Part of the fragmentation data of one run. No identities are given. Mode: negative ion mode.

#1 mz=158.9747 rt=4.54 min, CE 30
idx	mz	Int.
1	100.9332	100
2	101.9333	6
3	158.9748	3

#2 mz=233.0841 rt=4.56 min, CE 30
idx	mz	Int.
1	96.9598	2
2	160.8919	1
3	233.0842	100

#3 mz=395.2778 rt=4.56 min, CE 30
idx	mz	Int.
1	96.9597	100
2	256.9962	54
3	257.9996	2
4	395.2738	3

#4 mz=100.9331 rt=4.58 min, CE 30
idx	mz	Int.
1	59.0136	1
2	73.0292	2
3	100.9332	100

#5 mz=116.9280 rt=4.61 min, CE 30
idx	mz	Int.
1	73.0292	15
2	99.0084	2
3	99.9254	4
4	116.9280	100

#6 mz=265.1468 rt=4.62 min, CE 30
idx	mz	Int.
1	96.9597	29
2	265.1466	100

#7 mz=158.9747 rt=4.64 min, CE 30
idx	mz	Int.
1	100.9332	100
2	101.9333	6
3	158.9747	3

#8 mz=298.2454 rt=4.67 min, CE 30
idx	mz	Int.
1	183.1382	2
2	279.2314	4
3	295.2274	2
4	298.2451	100

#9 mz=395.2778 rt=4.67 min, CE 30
idx	mz	Int.
1	96.9596	100
2	256.9961	49
3	257.9990	2

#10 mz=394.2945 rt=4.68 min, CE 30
idx	mz	Int.
1	96.9597	100
2	116.0711	3
3	256.9960	52
4	394.2950	4

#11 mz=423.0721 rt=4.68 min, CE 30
idx	mz	Int.
1	59.0136	2
2	130.0867	100
3	131.0902	7
4	165.1278	4
5	167.1429	3
6	183.1382	13
7	195.1379	2
8	211.1330	10
9	213.1487	8
10	229.1438	3
11	255.2314	3
12	279.1946	3
13	285.0023	5
14	291.1954	5
15	296.1852	4
16	345.2417	5
17	363.2534	4
18	404.2791	13
19	405.2810	5

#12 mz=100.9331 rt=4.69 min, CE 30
idx	mz	Int.
1	73.0293	1
2	100.9332	100

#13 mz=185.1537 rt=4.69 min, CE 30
idx	mz	Int.
1	141.1287	1
2	185.1537	100

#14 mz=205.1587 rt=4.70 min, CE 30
idx	mz	Int.
1	164.0712	2
2	205.1587	100

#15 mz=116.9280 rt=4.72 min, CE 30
idx	mz	Int.
1	73.0292	15
2	99.0084	2
3	99.9254	4
4	116.9280	100

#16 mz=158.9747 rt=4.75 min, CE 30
idx	mz	Int.
1	100.9332	100
2	101.9333	6
3	158.9747	3

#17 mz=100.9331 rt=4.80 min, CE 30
idx	mz	Int.
1	73.0293	1
2	100.9332	100

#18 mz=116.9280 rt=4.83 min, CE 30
idx	mz	Int.
1	73.0292	13
2	99.0085	1
3	99.9254	3
4	116.9281	100

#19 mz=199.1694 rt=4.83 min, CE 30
idx	mz	Int.
1	199.1209	1
2	199.1315	1
3	199.1694	100
4	199.2081	1
5	199.2180	1

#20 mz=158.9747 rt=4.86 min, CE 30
idx	mz	Int.
1	100.9332	100
2	101.9333	6
3	158.9748	4

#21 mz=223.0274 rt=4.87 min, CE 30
idx	mz	Int.
1	74.9905	2
2	149.0090	1
3	206.9958	1
4	223.0272	100

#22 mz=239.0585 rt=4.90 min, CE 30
idx	mz	Int.
1	91.0217	7
2	223.0273	100
3	224.0280	13

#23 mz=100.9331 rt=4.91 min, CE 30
idx	mz	Int.
1	73.0292	1
2	100.9332	100

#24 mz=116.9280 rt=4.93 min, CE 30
idx	mz	Int.
1	73.0292	13
2	99.0083	1
3	99.9254	3
4	116.9280	100

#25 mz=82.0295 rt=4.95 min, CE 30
idx	mz	Int.
1	41.0144	100
2	55.0188	4
3	68.0014	13
4	82.0295	19

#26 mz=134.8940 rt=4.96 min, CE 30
idx	mz	Int.
1	75.0085	2
2	92.0502	1
3	99.9255	1
4	107.0499	1
5	134.8941	100

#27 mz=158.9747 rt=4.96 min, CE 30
idx	mz	Int.
1	100.9332	100
2	101.9333	6
3	158.9747	3

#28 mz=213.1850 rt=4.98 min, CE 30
idx	mz	Int.
1	180.8583	1
2	213.1849	100

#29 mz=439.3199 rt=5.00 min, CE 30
idx	mz	Int.
1	96.9597	3
2	98.9557	2
3	162.8927	1
4	301.0043	1
5	439.3195	100

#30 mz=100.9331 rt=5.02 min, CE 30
idx	mz	Int.
1	99.9255	3
2	100.9332	100

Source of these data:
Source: Medicago sativa (alfalfa silage)
Mass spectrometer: Thermo Orbitrap Exploris 120
Preparation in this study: Freeze-dried silage extracted with methanol:acetonitrile:water (2:2:1) with internal standards, sonicated. Kinetex C18 UPLC, Orbitrap Exploris 120, positive and negative ESI, data-dependent MS/MS.
Method: negative mode
Material: alfalfa silage
Treatment: no inoculation (water spray control)
Sample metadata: sample source: CK Silage; factor: No inoculation
Title: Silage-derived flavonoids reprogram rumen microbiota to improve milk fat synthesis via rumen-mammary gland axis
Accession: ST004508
